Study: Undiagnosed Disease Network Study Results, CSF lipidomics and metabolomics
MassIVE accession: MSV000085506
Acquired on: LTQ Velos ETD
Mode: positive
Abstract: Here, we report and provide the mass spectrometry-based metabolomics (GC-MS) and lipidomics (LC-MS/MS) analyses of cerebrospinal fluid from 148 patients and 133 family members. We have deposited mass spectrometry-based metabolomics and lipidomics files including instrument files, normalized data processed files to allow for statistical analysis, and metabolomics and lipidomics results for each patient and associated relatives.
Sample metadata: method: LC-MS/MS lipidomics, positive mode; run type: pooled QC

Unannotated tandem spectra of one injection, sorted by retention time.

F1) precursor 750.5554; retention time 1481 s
607.3115, 0.026
620.3044, 0.026
663.4506, 0.118
665.3402, 0.105
679.2489, 0.038
686.9150, 0.027
687.5350, 0.095
690.5259, 0.140
691.5752, 0.054
692.4892, 0.104
703.3146, 0.027
705.4822, 0.039
707.5905, 0.033
714.5916, 0.046
715.5582, 0.125
720.2403, 0.028
729.0482, 0.031
730.9050, 0.039
731.9379, 0.129
732.6988, 0.232
733.6230, 0.166
750.5647, 1.000

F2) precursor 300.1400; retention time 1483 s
87.0904, 0.162
122.9767, 0.122
139.1674, 0.156
151.0080, 0.201
170.1790, 0.196
173.1597, 0.166
181.0040, 0.133
186.1145, 0.122
208.1527, 0.250
210.0747, 0.205
228.1096, 0.136
237.1149, 0.535
240.2143, 0.540
240.8984, 0.178
242.0587, 0.151
245.0946, 0.129
255.1839, 0.124
259.2530, 0.264
265.1052, 0.460
272.0963, 0.148
282.2053, 0.490
283.1146, 1.000

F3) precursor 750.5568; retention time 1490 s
323.1819, 0.121
359.2987, 0.080
440.2250, 0.094
626.8015, 0.091
648.7800, 0.089
662.1441, 0.122
663.2510, 0.407
664.5831, 0.198
665.3890, 0.195
669.5937, 0.090
674.4727, 0.144
687.4536, 0.270
689.5323, 0.234
690.6120, 0.430
691.5066, 0.145
692.5543, 0.103
714.9595, 0.308
715.6721, 0.599
731.5803, 0.084
732.6760, 1.000
733.6398, 0.575
742.6065, 0.085

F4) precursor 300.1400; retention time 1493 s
98.0789, 0.119
100.1148, 0.097
112.0005, 0.055
165.1303, 0.097
168.1180, 0.104
181.1605, 0.063
186.0698, 0.229
190.1164, 0.129
200.1191, 0.092
212.1562, 0.525
218.1796, 0.070
224.2742, 0.094
239.2793, 0.057
239.9064, 0.066
240.9582, 0.171
243.0842, 0.221
244.9987, 0.399
258.2098, 0.255
268.1437, 0.326
280.6983, 0.199
282.0811, 0.398
283.1004, 1.000

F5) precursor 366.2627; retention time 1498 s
122.8928, 0.069
195.1748, 0.057
208.9755, 0.062
236.1404, 0.070
250.9035, 0.105
252.1190, 0.062
253.0447, 0.068
264.1617, 0.063
265.1644, 0.068
266.1039, 0.065
279.2952, 0.079
293.1422, 0.078
306.1544, 0.327
307.0391, 0.169
308.0717, 0.237
309.1435, 0.061
320.2660, 0.097
330.2784, 0.156
331.2535, 0.081
338.2336, 0.052
348.1608, 1.000
349.1700, 0.708

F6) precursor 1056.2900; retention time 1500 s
267.0437, 0.124
269.0315, 0.102
281.0618, 0.446
282.0974, 0.163
283.1187, 0.144
299.1661, 0.073
327.0140, 0.067
341.0287, 0.164
342.1077, 0.094
343.0807, 0.133
355.0902, 1.000
356.1085, 0.467
357.1646, 0.454
415.1168, 0.101
429.1278, 0.563
430.0870, 0.293
431.0821, 0.317
503.1591, 0.306
504.0683, 0.264
505.0855, 0.411
1023.1875, 0.082
1039.3755, 0.093

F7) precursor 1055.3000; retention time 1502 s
250.9379, 0.046
265.0141, 0.053
266.9454, 0.115
268.9826, 0.050
281.0276, 0.432
282.0139, 0.173
284.9603, 0.063
298.9646, 0.075
299.9639, 0.043
325.0111, 0.059
341.0298, 0.170
342.0830, 0.094
355.0422, 1.000
356.1069, 0.538
359.0115, 0.040
415.0143, 0.082
429.0210, 0.479
430.0605, 0.359
503.0779, 0.341
504.1118, 0.277
1037.1029, 0.061
1038.0679, 0.128

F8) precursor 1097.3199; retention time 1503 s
441.2637, 0.219
756.1829, 0.419
771.5132, 0.221
811.8505, 0.247
840.6508, 0.201
868.7654, 0.302
911.0286, 0.225
912.0771, 0.240
952.3423, 0.373
975.9050, 0.233
1009.9481, 0.317
1011.7710, 0.199
1034.6051, 0.278
1036.9823, 0.809
1037.9691, 0.377
1039.0029, 0.760
1039.8583, 0.308
1061.3444, 0.443
1074.9701, 0.238
1078.8472, 1.000
1079.8907, 0.925
1080.8314, 0.318

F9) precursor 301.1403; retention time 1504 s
119.0046, 0.324
163.1036, 0.486
177.0107, 0.310
187.0164, 0.848
195.1851, 0.250
196.9327, 0.205
245.1037, 0.537
255.1375, 0.168
259.0169, 0.394
283.2248, 1.000

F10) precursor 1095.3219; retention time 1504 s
589.5387, 0.095
771.6166, 0.083
924.9566, 0.091
938.9664, 0.125
975.7990, 0.101
1006.0883, 0.141
1011.2996, 0.162
1021.9408, 0.190
1033.3910, 0.083
1034.0564, 0.108
1035.2336, 0.198
1036.0251, 0.225
1036.8470, 0.221
1050.0100, 0.152
1051.1265, 0.147
1052.1791, 0.093
1053.0055, 0.093
1060.2156, 0.231
1075.7338, 0.155
1077.8589, 1.000
1078.9037, 0.763
1079.6630, 0.255

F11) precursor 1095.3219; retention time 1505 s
758.1585, 0.141
759.8531, 0.114
963.8950, 0.167
981.7915, 0.116
991.0132, 0.154
995.9524, 0.268
1007.7736, 0.309
1010.5471, 0.124
1032.8218, 0.167
1034.0208, 0.257
1034.8702, 0.388
1035.8645, 0.564
1036.8049, 0.263
1037.8778, 0.201
1048.8014, 0.113
1051.2665, 0.120
1052.3785, 0.270
1058.8376, 0.149
1064.5304, 0.131
1074.8878, 0.286
1077.0000, 1.000
1077.8794, 0.908

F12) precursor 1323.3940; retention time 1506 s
149.0447, 0.035
163.0599, 0.054
194.0752, 0.027
207.0686, 0.052
208.2065, 0.027
214.9341, 0.026
223.0636, 0.111
225.0442, 0.037
237.0792, 1.000
238.0795, 0.168
238.2600, 0.023
239.0764, 0.118
308.7952, 0.028
311.0954, 0.062
351.6525, 0.027
417.4051, 0.031
438.2441, 0.024
658.4609, 0.028
666.9252, 0.040
760.6575, 0.033
1055.9727, 0.029

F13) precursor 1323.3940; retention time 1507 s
99.1296, 0.034
109.8442, 0.036
207.0687, 0.044
223.0630, 0.114
225.0422, 0.058
237.0791, 1.000
238.0794, 0.145
261.2241, 0.031
276.2722, 0.027
311.0959, 0.039
362.9427, 0.030
396.7356, 0.033
442.2344, 0.036
451.8060, 0.033
466.9507, 0.035
482.2726, 0.032
645.6085, 0.032
864.4013, 0.031
937.8632, 0.035
1079.8324, 0.034
1217.9141, 0.029

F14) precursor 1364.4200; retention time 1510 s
499.3245, 0.227
1016.1139, 0.314
1044.9548, 0.278
1127.9561, 0.308
1136.7617, 0.190
1139.7146, 0.232
1224.2823, 0.234
1265.4521, 0.317
1274.0651, 0.369
1278.9976, 0.265
1297.7100, 0.336
1301.9585, 0.355
1303.7975, 0.646
1304.7709, 0.392
1305.6648, 0.196
1306.3035, 0.243
1320.4619, 0.248
1322.1354, 0.231
1345.8145, 1.000
1346.4320, 0.261
1347.1100, 0.847
1350.0520, 0.317

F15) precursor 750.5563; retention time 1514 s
361.2916, 0.376
364.2426, 0.249
390.1745, 0.826
433.3470, 0.141
493.4399, 0.169
534.8027, 0.179
660.5118, 0.162
663.6064, 0.353
665.3203, 0.244
672.5395, 0.212
687.5959, 0.169
690.4467, 0.516
691.3928, 0.144
692.4268, 0.307
705.5541, 0.187
714.3014, 0.266
715.0066, 0.155
715.6370, 0.558
718.5013, 0.155
731.7349, 0.424
732.5375, 1.000
733.5641, 0.846

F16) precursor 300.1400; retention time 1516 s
90.1037, 0.077
106.1154, 0.077
123.0232, 0.129
167.9645, 0.112
169.0172, 0.180
170.0364, 0.153
176.0399, 0.081
180.0927, 0.469
214.8616, 0.225
218.0747, 0.119
226.1118, 0.116
232.0037, 0.150
240.1536, 0.909
240.9255, 0.306
241.9720, 0.091
254.1476, 0.195
257.1266, 0.171
263.9797, 0.171
265.1046, 0.202
282.1550, 0.660
283.1171, 1.000
284.0442, 0.385

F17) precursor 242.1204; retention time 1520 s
98.0997, 0.124
111.0839, 0.039
114.0690, 0.056
137.0546, 0.063
142.1226, 0.044
155.1604, 0.080
156.1033, 0.106
168.0527, 0.056
169.1038, 0.569
174.0603, 0.071
181.2111, 0.136
182.0099, 0.907
183.1105, 0.245
184.0642, 0.169
199.0906, 0.126
200.0660, 0.327
206.2531, 0.101
207.2605, 0.077
213.2169, 0.043
223.2296, 0.144
224.1434, 1.000
225.1644, 0.480

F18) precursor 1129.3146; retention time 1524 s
147.0654, 0.263
149.0448, 0.722
207.0320, 0.265
221.0841, 1.000
222.0850, 0.240
225.0426, 0.692
239.0952, 0.286
266.9992, 0.316
281.0510, 0.976
282.0509, 0.241
285.0094, 0.455
299.0614, 0.608
341.0170, 0.741
342.0180, 0.362
344.9754, 0.172
355.0695, 0.812
356.0702, 0.373
359.0281, 0.495
360.0288, 0.253
400.9860, 0.221
401.9820, 0.156
415.0366, 0.276

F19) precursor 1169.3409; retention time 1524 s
519.2004, 0.119
767.8456, 0.112
798.0323, 0.164
821.7349, 0.103
910.7927, 0.175
967.8314, 0.207
973.5766, 0.158
977.5017, 0.182
1006.8542, 0.139
1037.2974, 0.151
1081.0425, 0.224
1084.7434, 0.218
1095.8887, 0.182
1109.2367, 0.266
1109.9301, 0.273
1111.1979, 0.248
1132.9271, 0.143
1139.9976, 0.148
1147.7858, 0.277
1150.3972, 0.241
1151.1776, 1.000
1152.2324, 0.447

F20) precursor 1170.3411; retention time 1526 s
476.4374, 0.129
489.3310, 0.130
635.5051, 0.133
837.6069, 0.141
911.4536, 0.280
920.6819, 0.595
927.8177, 0.257
956.2704, 0.116
965.8203, 0.119
989.6196, 0.165
1015.9570, 0.144
1021.7456, 0.151
1068.9584, 0.249
1072.7043, 0.172
1094.8120, 0.118
1112.7103, 0.131
1115.2927, 0.276
1120.8290, 0.228
1127.3304, 0.648
1153.8458, 1.000
1154.7953, 0.112
1163.0626, 0.562

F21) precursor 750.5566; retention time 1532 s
364.2386, 0.257
370.1153, 0.050
387.3621, 0.135
390.2914, 0.079
392.3354, 0.092
479.3953, 0.054
609.5890, 0.048
663.4260, 0.115
665.1910, 0.113
676.4915, 0.070
687.5291, 0.095
690.6162, 0.155
691.8390, 0.069
692.5711, 0.055
712.6373, 0.058
714.7936, 0.102
715.6585, 0.291
731.8060, 0.163
732.6597, 0.414
733.6194, 0.160
741.1587, 0.102
750.5630, 1.000

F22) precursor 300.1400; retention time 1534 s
98.0464, 0.065
109.0650, 0.025
112.0502, 0.059
124.0838, 0.053
136.9658, 0.034
159.0031, 0.033
167.9579, 0.199
169.1098, 0.030
176.1471, 0.084
206.9653, 0.076
212.0722, 0.056
214.0996, 0.026
217.2693, 0.177
217.9022, 0.039
227.0780, 0.040
240.1356, 0.308
243.2574, 0.045
269.2239, 0.097
270.1089, 0.052
282.2114, 1.000
283.1628, 0.755
290.6933, 0.168

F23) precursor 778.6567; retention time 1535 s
104.9174, 0.091
118.0017, 0.087
209.0109, 0.258
216.1595, 0.090
221.0480, 0.650
224.9126, 0.094
225.0068, 0.217
227.0238, 0.125
237.0429, 1.000
239.0583, 0.726
253.0380, 0.491
255.0525, 0.123
271.0495, 0.232
323.6566, 0.094
365.2247, 0.080
403.0214, 0.101
429.4227, 0.085
511.8472, 0.085
583.3019, 0.082

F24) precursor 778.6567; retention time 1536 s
731.4791, 0.067
742.9384, 0.146
743.5780, 1.000
760.5570, 0.114
761.5317, 0.256
762.4637, 0.021
763.3383, 0.024

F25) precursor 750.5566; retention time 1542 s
364.2757, 0.531
387.3506, 0.180
479.4523, 0.401
493.3830, 0.201
507.4995, 0.443
620.4261, 0.165
663.4040, 0.473
664.9456, 0.229
687.2841, 0.223
689.8065, 0.216
690.5102, 0.376
691.4713, 0.171
692.5183, 0.277
703.7621, 0.190
705.4382, 0.232
714.5381, 0.356
715.6207, 0.667
720.3207, 0.179
723.6286, 0.181
731.7699, 0.282
732.6462, 1.000
733.6341, 0.628

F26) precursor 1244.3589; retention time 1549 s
397.2770, 0.188
403.1425, 0.310
615.3838, 0.166
815.7161, 0.169
847.8643, 0.787
896.7007, 0.195
933.8617, 0.272
941.6332, 0.794
1040.7903, 0.339
1063.8060, 0.382
1084.8101, 0.195
1110.2168, 0.200
1112.6399, 0.168
1125.2992, 0.222
1156.9178, 0.390
1159.6202, 0.166
1163.8773, 0.168
1184.0703, 0.351
1227.0844, 1.000
1227.8090, 0.452
1230.6504, 0.203
1239.7090, 0.276

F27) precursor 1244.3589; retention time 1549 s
536.1342, 0.067
785.8127, 0.069
865.1282, 0.064
883.7919, 0.059
898.1468, 0.152
975.7810, 0.058
1001.6507, 0.076
1083.3347, 0.095
1085.3027, 0.137
1111.8284, 0.115
1119.9747, 0.077
1128.0973, 0.055
1131.9297, 0.058
1175.7081, 0.151
1183.2418, 0.214
1200.0162, 0.082
1208.9755, 0.101
1210.0460, 0.107
1212.6577, 0.066
1215.5571, 0.123
1225.8973, 1.000
1226.9047, 0.957

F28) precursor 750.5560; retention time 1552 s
361.2379, 0.148
364.2923, 0.140
390.2476, 0.520
479.4207, 0.220
493.4438, 0.161
494.3259, 0.095
505.4390, 0.076
507.3427, 0.130
508.4261, 0.112
522.5790, 0.131
663.3576, 0.233
665.3098, 0.202
687.5649, 0.099
689.4225, 0.072
690.4603, 0.295
692.3382, 0.164
713.5557, 0.132
714.4427, 0.317
715.5488, 0.277
731.7607, 0.389
732.6352, 1.000
733.5455, 0.346

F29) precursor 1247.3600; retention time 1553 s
279.1783, 0.121
371.1842, 0.093
837.4622, 0.067
907.8108, 0.078
990.4720, 0.114
1019.6006, 0.085
1041.9663, 0.081
1105.9220, 0.080
1115.4580, 0.096
1162.1813, 0.146
1162.8168, 0.075
1184.7242, 0.114
1186.9579, 0.208
1187.6042, 0.129
1190.2922, 0.064
1194.0518, 0.067
1201.1545, 0.062
1211.2546, 0.159
1214.4077, 0.091
1215.6569, 0.088
1228.9762, 1.000
1229.9941, 0.214

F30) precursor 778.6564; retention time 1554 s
95.0856, 0.131
116.9707, 0.104
184.0734, 0.303
193.0186, 0.168
198.7795, 0.095
209.0111, 0.175
212.1320, 0.090
217.0455, 0.087
221.0476, 1.000
227.0217, 0.205
228.2624, 0.103
237.0426, 0.937
239.0578, 0.636
253.0380, 0.538
255.0533, 0.162
271.0487, 0.230
365.9876, 0.086
387.2900, 0.380
427.7500, 0.087
553.9699, 0.098
654.3532, 0.086
731.0126, 0.118

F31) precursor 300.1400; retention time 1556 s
70.0728, 0.059
113.9214, 0.169
126.0957, 0.232
153.0012, 0.077
154.0769, 0.295
156.1080, 0.133
166.9911, 0.260
168.0578, 0.227
170.0681, 0.107
181.0006, 0.149
208.8309, 0.170
226.0804, 0.157
239.2284, 0.181
240.7275, 0.894
245.0836, 0.239
258.0922, 0.115
259.1201, 0.177
264.3337, 0.102
265.0988, 0.333
273.2506, 0.139
282.2427, 0.800
283.3268, 1.000

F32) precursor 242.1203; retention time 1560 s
81.0122, 0.046
97.9675, 0.063
121.0237, 0.037
142.0701, 0.044
158.9538, 0.035
164.1001, 0.045
167.2082, 0.062
168.1453, 0.047
169.0455, 0.077
178.9943, 0.053
182.0310, 1.000
183.1449, 0.131
184.0484, 0.111
186.0197, 0.037
196.1318, 0.211
197.9157, 0.035
200.2031, 0.182
214.1870, 0.067
223.1064, 0.124
224.0715, 0.897
225.1052, 0.511
225.9607, 0.040

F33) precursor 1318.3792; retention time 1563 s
695.5333, 0.142
736.7040, 0.098
793.6748, 0.099
801.3943, 0.099
908.8974, 0.237
948.8568, 0.197
952.9592, 0.101
1182.7295, 0.113
1206.2604, 0.113
1218.5073, 0.180
1225.0587, 0.100
1232.1539, 0.275
1234.0193, 0.229
1257.2924, 0.138
1259.3015, 0.376
1264.8423, 0.110
1275.1912, 0.197
1275.9391, 0.157
1283.3131, 0.164
1287.0635, 0.122
1301.3334, 1.000
1302.1544, 0.427

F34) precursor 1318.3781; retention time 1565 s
441.4649, 0.161
467.2542, 0.872
635.3533, 0.164
871.8431, 0.292
969.8031, 0.674
970.7573, 0.312
1049.1583, 0.308
1062.1379, 0.537
1174.1680, 0.363
1188.4331, 0.264
1200.6047, 0.162
1233.9840, 0.213
1244.9425, 0.191
1257.1188, 0.166
1257.9427, 0.275
1259.9412, 0.183
1263.8921, 0.184
1270.0284, 0.241
1271.8846, 0.357
1275.5093, 0.564
1299.8860, 1.000
1300.9019, 0.476

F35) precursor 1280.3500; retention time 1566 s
280.9733, 0.515
282.0964, 0.296
283.0362, 0.322
326.8549, 0.231
328.0117, 0.159
340.9916, 0.464
341.9495, 0.248
344.0250, 0.191
355.0697, 1.000
356.0158, 0.433
356.9716, 0.540
357.9174, 0.206
428.9455, 0.696
430.0140, 0.585
431.0369, 0.881
432.0330, 0.282
502.9056, 0.422
504.0800, 0.388
505.1362, 0.208
506.0083, 0.255
1261.8986, 0.165
1263.1124, 0.182

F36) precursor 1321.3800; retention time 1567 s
301.1702, 0.144
669.5506, 0.252
753.7659, 0.138
775.8725, 0.165
813.0225, 0.277
898.2411, 0.470
907.7866, 0.169
948.5209, 0.255
961.9124, 0.280
987.1462, 0.570
1026.7175, 0.270
1100.1544, 0.170
1164.7102, 0.356
1185.6519, 0.184
1230.7080, 0.180
1258.0665, 0.435
1259.0349, 0.209
1271.9476, 0.182
1285.0156, 0.135
1288.1359, 0.272
1303.0742, 1.000
1304.0718, 0.999

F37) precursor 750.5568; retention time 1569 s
364.2668, 0.354
365.2081, 0.192
385.2879, 0.095
386.2410, 0.143
387.2656, 0.155
390.2204, 0.089
493.5161, 0.136
512.4899, 0.194
618.3804, 0.139
620.3701, 0.101
629.3997, 0.097
662.1214, 0.112
663.4915, 0.206
665.5382, 0.189
687.5888, 0.119
690.4221, 0.284
692.4062, 0.190
713.7535, 0.102
714.7250, 0.203
715.5598, 0.558
732.5325, 1.000
733.5696, 0.382

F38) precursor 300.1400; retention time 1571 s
123.0342, 0.144
140.0819, 0.291
161.9405, 0.238
169.0396, 0.076
195.7803, 0.187
197.2045, 0.202
203.1064, 0.205
207.0865, 0.091
208.1321, 0.323
212.1752, 0.169
222.0214, 0.254
229.8650, 0.129
239.2138, 0.327
239.9448, 0.226
242.0751, 0.083
242.9507, 0.382
245.1921, 0.100
262.0739, 0.104
264.3200, 0.386
265.1251, 0.107
282.2786, 1.000
283.2452, 0.560

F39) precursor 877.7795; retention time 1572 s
423.2784, 0.105
424.2996, 0.038
425.3670, 0.103
451.2867, 0.348
453.2859, 0.628
469.2910, 0.146
521.4036, 0.071
522.7473, 0.051
523.3961, 1.000
524.5267, 0.036
572.4443, 0.062
599.4516, 0.077
665.5184, 0.033
668.4556, 0.024
682.6779, 0.036
683.5281, 0.153
693.5126, 0.135
694.5178, 0.372
711.5819, 0.024
712.5202, 0.072
728.5981, 0.074
843.5538, 0.095

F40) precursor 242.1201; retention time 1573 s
98.0694, 0.227
152.0347, 0.081
156.0917, 0.075
164.1503, 0.091
168.1040, 0.061
169.1318, 0.252
180.0613, 0.067
182.0205, 1.000
183.0823, 0.312
184.1107, 0.161
184.9995, 0.099
194.0285, 0.061
196.2238, 0.231
197.1908, 0.069
199.1868, 0.070
200.2439, 0.302
206.1160, 0.312
207.2349, 0.177
209.9989, 0.087
223.1637, 0.189
224.1379, 0.974
225.1353, 0.633

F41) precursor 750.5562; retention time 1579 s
355.3031, 0.055
361.2666, 0.147
364.1676, 0.214
365.2317, 0.190
387.2445, 0.117
390.2032, 0.916
424.3417, 0.056
479.3172, 0.069
494.3466, 0.069
587.0751, 0.059
663.3718, 0.121
664.3860, 0.074
665.1893, 0.097
687.5076, 0.177
690.5655, 0.166
691.6240, 0.116
692.4864, 0.120
714.7319, 0.138
715.4980, 0.252
732.4236, 1.000
733.5416, 0.359
741.1897, 0.099

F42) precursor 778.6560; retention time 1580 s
507.3398, 0.060
521.3845, 0.024
535.4509, 0.022
731.4426, 0.068
742.9478, 0.161
743.5679, 1.000
760.6864, 0.132
761.5314, 0.257

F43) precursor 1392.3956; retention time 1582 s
371.3001, 0.108
597.3478, 0.105
627.2684, 0.169
867.0168, 0.101
967.9515, 0.613
1063.8939, 0.171
1119.8761, 0.599
1132.3267, 0.229
1189.3243, 0.125
1248.9698, 0.150
1256.7377, 0.193
1280.4009, 0.176
1288.2511, 0.276
1291.0488, 0.266
1304.0139, 0.390
1319.1691, 0.323
1334.0896, 0.186
1348.6871, 0.177
1358.3232, 0.300
1363.1506, 0.575
1374.5167, 0.802
1376.0238, 1.000

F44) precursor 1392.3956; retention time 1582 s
587.5432, 0.059
705.0967, 0.154
727.6276, 0.477
851.9714, 0.169
867.8524, 0.366
1066.7567, 0.265
1070.9783, 0.084
1108.4099, 0.055
1126.2423, 0.266
1164.1725, 0.056
1220.9534, 0.160
1302.8884, 0.179
1315.1271, 0.149
1320.2026, 0.184
1327.1753, 0.172
1329.7363, 0.159
1335.2217, 0.087
1344.4025, 0.145
1346.2933, 0.081
1360.6877, 0.115
1374.2454, 1.000
1375.0486, 0.150

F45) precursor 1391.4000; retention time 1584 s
714.7757, 0.223
765.4655, 0.355
789.9713, 0.495
1093.1714, 0.285
1111.0062, 0.319
1248.3876, 0.200
1261.0669, 0.340
1275.7380, 0.420
1278.2395, 0.488
1283.6012, 0.221
1290.4777, 0.196
1291.3334, 0.344
1296.0054, 0.875
1300.0531, 0.408
1304.0717, 0.234
1306.4890, 0.433
1326.1123, 0.377
1326.8209, 0.233
1354.0623, 0.313
1355.1494, 0.228
1373.0754, 0.395
1373.9880, 1.000

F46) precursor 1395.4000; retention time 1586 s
640.5419, 0.548
1060.6532, 0.365
1143.7260, 0.186
1219.5131, 0.223
1264.0275, 0.325
1265.3285, 0.245
1266.3649, 0.187
1277.0383, 0.237
1286.2351, 0.174
1296.9015, 0.700
1306.9823, 0.136
1321.4565, 0.155
1322.8136, 0.156
1334.1265, 0.727
1335.0853, 1.000
1343.8695, 0.204
1346.1969, 0.149
1362.8733, 0.190
1363.6455, 0.397
1371.0117, 0.218
1377.4521, 0.642
1378.1180, 0.282

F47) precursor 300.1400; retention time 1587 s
114.0888, 0.093
123.0892, 0.145
152.9427, 0.102
166.0907, 0.065
168.0663, 0.060
183.0854, 0.098
186.1766, 0.112
190.1973, 0.100
193.1165, 0.136
203.2106, 0.060
212.1223, 0.057
236.2593, 0.095
254.2551, 0.102
255.2769, 0.060
256.0328, 0.111
264.2968, 0.093
265.1763, 0.130
268.2143, 0.105
270.0475, 0.073
272.3230, 0.099
282.2657, 1.000
283.1957, 0.453

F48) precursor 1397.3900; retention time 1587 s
367.2604, 0.239
592.3070, 0.273
709.8347, 0.317
884.1951, 0.218
911.0398, 0.316
1036.8788, 0.299
1051.1372, 0.324
1063.8436, 0.213
1136.9209, 0.254
1143.8618, 0.311
1145.9131, 0.537
1208.7179, 0.224
1215.0388, 0.287
1264.9214, 0.324
1334.2120, 0.279
1337.0608, 0.297
1337.8314, 0.395
1338.7554, 0.252
1359.7100, 0.261
1361.8080, 0.317
1378.9760, 1.000
1379.8414, 0.583

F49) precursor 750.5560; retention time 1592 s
320.2867, 0.098
338.2801, 0.106
361.2569, 0.174
364.2615, 0.384
387.2321, 0.290
390.1404, 0.768
610.1758, 0.147
620.2509, 0.104
663.3701, 0.198
665.2579, 0.302
687.4030, 0.151
689.7872, 0.244
690.5524, 0.157
691.6395, 0.274
692.4131, 0.141
714.7537, 0.453
715.5168, 0.414
716.4628, 0.108
731.9494, 0.706
732.6236, 1.000
733.5436, 0.433
741.1897, 0.163

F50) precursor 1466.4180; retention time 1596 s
995.7998, 0.268
1187.0604, 1.000
1405.0129, 0.177
1406.2134, 0.213
1406.9875, 0.361
1449.7722, 0.686

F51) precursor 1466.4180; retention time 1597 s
397.1830, 0.070
759.2938, 0.093
785.8658, 0.183
1096.1438, 0.099
1124.2834, 0.167
1246.2286, 0.228
1296.3132, 0.075
1298.9307, 0.120
1371.8330, 0.173
1376.8804, 0.135
1397.2252, 0.125
1400.4816, 0.069
1404.0692, 0.048
1408.3536, 0.052
1410.3898, 0.050
1427.0647, 0.146
1434.1503, 0.097
1445.8074, 0.071
1448.5614, 1.000
1449.9916, 0.065

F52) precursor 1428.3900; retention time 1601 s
324.9635, 0.154
325.9470, 0.163
326.9148, 0.309
341.0222, 0.464
341.9352, 0.348
342.9095, 0.254
355.0280, 0.702
355.9999, 0.438
357.0051, 0.414
358.9952, 0.144
417.0723, 0.103
429.1010, 0.783
429.9801, 0.988
430.9830, 1.000
432.1531, 0.205
503.0426, 0.403
504.0678, 0.346
505.0237, 0.451
506.0501, 0.174
1212.0614, 0.109
1410.3506, 0.162
1411.1033, 0.115

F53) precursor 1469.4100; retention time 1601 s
465.3360, 0.139
644.7809, 0.387
817.6321, 0.539
829.5150, 0.243
934.9308, 1.000
993.9686, 0.182
1101.4071, 0.868
1151.0695, 0.153
1209.2754, 0.121
1242.6104, 0.229
1275.0813, 0.146
1300.8285, 0.075
1358.3331, 0.240
1433.8768, 0.267
1440.5432, 0.163
1442.8955, 0.341
1449.9109, 0.537
1451.0491, 0.490
1452.0112, 0.814

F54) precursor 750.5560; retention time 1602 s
358.9386, 0.078
364.2010, 0.228
387.4009, 0.117
392.2455, 0.107
438.3788, 0.080
477.2410, 0.076
479.4114, 0.092
662.9067, 0.107
663.5277, 0.120
665.3484, 0.228
687.7292, 0.126
689.2369, 0.101
690.4691, 0.271
691.4821, 0.100
692.4566, 0.197
714.3821, 0.223
715.4385, 0.203
731.6625, 0.119
732.4964, 1.000
733.5696, 0.286
741.4373, 0.120
742.2101, 0.122

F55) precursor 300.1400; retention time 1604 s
123.0346, 0.055
125.9683, 0.134
150.1206, 0.026
162.9415, 0.038
166.1752, 0.043
170.1728, 0.090
176.2051, 0.055
177.2134, 0.082
209.1581, 0.029
211.0750, 0.096
213.8068, 0.037
226.9229, 0.038
236.1873, 0.028
241.2466, 0.161
243.9627, 0.074
258.1624, 0.070
264.1577, 0.033
266.1589, 0.049
268.1210, 0.044
275.1173, 0.077
282.2274, 1.000
283.1862, 0.928

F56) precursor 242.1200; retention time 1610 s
104.9348, 0.021
108.1467, 0.032
111.0826, 0.033
125.0865, 0.039
127.1023, 0.022
142.0037, 0.090
146.0820, 0.021
166.1094, 0.023
169.1539, 0.249
171.1821, 0.047
181.1698, 0.095
181.9990, 0.908
182.9670, 0.120
184.0558, 0.061
194.0426, 0.031
196.0929, 0.290
200.1904, 0.192
206.2423, 0.110
214.1477, 0.059
224.0759, 1.000
225.1805, 0.253
226.1721, 0.031

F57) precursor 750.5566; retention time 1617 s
295.9662, 0.120
351.3135, 0.109
462.4044, 0.111
576.4074, 0.114
577.4233, 0.104
620.2490, 0.255
634.5889, 0.114
663.4741, 0.600
665.3870, 0.229
671.8707, 0.106
676.4613, 0.147
686.9211, 0.203
690.5258, 0.528
692.4894, 0.373
704.2757, 0.163
706.7283, 0.104
714.7961, 0.228
715.6216, 0.424
722.1543, 0.126
732.0123, 0.342
732.7070, 1.000
733.5615, 0.284

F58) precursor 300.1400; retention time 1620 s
136.0208, 0.164
139.0451, 0.115
164.7928, 0.120
170.0757, 0.132
171.1341, 0.110
186.0845, 0.336
198.0411, 0.216
199.9508, 0.201
205.0795, 0.114
215.0291, 0.178
227.1348, 0.132
240.0942, 0.184
242.2336, 0.171
245.1458, 0.276
258.2444, 0.155
259.0444, 0.175
264.0461, 0.123
270.9552, 0.101
281.7361, 0.707
282.9730, 1.000
283.6915, 0.122
289.1111, 0.103

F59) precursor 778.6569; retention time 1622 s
102.1266, 0.299
108.9068, 0.193
181.2189, 0.202
184.0726, 0.630
209.0105, 0.249
221.0489, 0.746
237.0427, 0.769
239.0589, 0.425
250.2521, 1.000
253.0367, 0.453
262.2526, 0.776
271.0459, 0.322
368.7985, 0.172
387.2895, 0.898
392.2969, 0.316
482.1318, 0.188
483.0349, 0.180
522.5285, 0.203
534.5552, 0.193
626.7343, 0.187
677.7282, 0.174
760.7546, 0.203

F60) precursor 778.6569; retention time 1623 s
392.2764, 0.028
598.5162, 0.021
731.5463, 0.072
742.8968, 0.154
743.5835, 1.000
760.5492, 0.154
761.5046, 0.251
762.3046, 0.037
